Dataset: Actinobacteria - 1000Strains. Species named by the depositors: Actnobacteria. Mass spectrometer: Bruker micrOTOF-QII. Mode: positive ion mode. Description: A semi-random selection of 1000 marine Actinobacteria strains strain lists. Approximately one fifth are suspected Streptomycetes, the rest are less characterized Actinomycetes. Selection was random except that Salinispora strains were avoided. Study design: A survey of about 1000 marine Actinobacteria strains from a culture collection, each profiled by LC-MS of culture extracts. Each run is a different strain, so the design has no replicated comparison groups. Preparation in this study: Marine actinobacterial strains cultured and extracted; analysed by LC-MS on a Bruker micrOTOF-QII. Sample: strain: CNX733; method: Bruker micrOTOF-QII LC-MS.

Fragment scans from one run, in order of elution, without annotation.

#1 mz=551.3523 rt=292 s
225.074 70, 298.343 53, 437.212 73, 489.317 247, 490.325 86, 549.338 999, 551.348 159

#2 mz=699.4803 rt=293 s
226.949 60, 349.187 43, 559.467 37, 657.446 33, 679.463 58, 697.474 104, 699.478 999

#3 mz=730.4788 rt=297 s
728.496 45, 730.478 999

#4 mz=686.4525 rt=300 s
686.451 999

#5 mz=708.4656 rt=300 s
704.486 52, 705.494 38, 706.495 29, 708.465 999

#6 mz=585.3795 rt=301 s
583.365 999, 585.375 313

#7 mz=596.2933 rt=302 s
497.275 29, 592.390 28, 593.373 27, 596.292 999

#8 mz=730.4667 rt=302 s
300.162 104, 306.164 69, 328.153 71, 346.164 130, 558.295 72, 610.407 109, 670.433 188, 671.436 77, 672.445 70, 728.498 999

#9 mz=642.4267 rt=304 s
256.135 28, 274.143 9, 302.140 11, 320.149 32, 472.267 24, 477.317 28, 584.389 36, 585.394 16, 586.408 13, 642.426 999

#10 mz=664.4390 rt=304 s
602.401 20, 660.472 13, 661.465 20, 662.419 47, 664.439 999

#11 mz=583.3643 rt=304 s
343.155 11, 368.345 19, 401.190 13, 415.179 20, 581.382 12, 583.364 999

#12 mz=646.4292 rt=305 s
472.265 109, 474.283 75, 584.389 153, 586.405 110, 642.422 241, 642.926 999, 643.428 432, 643.930 185, 644.414 959, 646.428 842

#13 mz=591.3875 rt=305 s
367.141 19, 461.247 16, 479.259 122, 480.264 19, 481.264 12, 517.316 11, 589.396 11, 591.386 999

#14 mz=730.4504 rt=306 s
306.169 76, 612.418 54, 670.426 67, 672.443 85, 727.485 44, 728.497 999, 730.453 364

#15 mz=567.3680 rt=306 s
197.077 91, 277.178 126, 391.211 76, 392.211 68, 451.226 70, 504.336 162, 505.350 123, 563.353 305, 564.357 999, 565.364 489

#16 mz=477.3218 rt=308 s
153.051 17, 253.068 20, 365.194 211, 366.198 35, 417.299 15, 418.302 10, 477.319 999

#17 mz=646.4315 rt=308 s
262.145 48, 280.156 49, 414.262 67, 474.282 106, 526.384 59, 534.308 50, 586.406 164, 587.409 61, 644.413 175, 646.430 999

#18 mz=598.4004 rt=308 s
329.256 7, 485.257 14, 598.400 999

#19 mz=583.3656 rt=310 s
581.373 40, 583.365 999

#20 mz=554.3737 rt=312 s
391.282 46, 392.284 15, 550.627 11, 551.325 16, 551.632 30, 552.334 7, 552.636 9, 554.373 999

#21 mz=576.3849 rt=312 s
510.346 64, 574.389 59, 576.384 999

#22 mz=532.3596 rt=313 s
532.359 999

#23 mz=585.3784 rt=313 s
401.197 117, 554.374 69, 554.872 43, 583.363 999, 585.372 237

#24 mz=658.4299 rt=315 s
246.148 119, 274.144 78, 292.156 63, 374.157 69, 426.259 48, 486.282 94, 546.303 48, 598.406 124, 599.418 62, 658.428 999

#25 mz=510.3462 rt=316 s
510.345 999

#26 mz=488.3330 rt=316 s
391.282 52, 488.331 999

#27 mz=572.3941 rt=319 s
202.121 35, 248.128 69, 266.138 32, 288.120 28, 400.245 65, 460.266 112, 461.275 29, 512.370 76, 513.374 26, 572.392 999

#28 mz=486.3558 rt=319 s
262.103 22, 374.230 262, 375.231 58, 486.355 999

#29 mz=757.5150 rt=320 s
486.348 29, 755.514 29, 757.515 999

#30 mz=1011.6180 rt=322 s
736.487 62, 1009.614 50, 1011.616 999
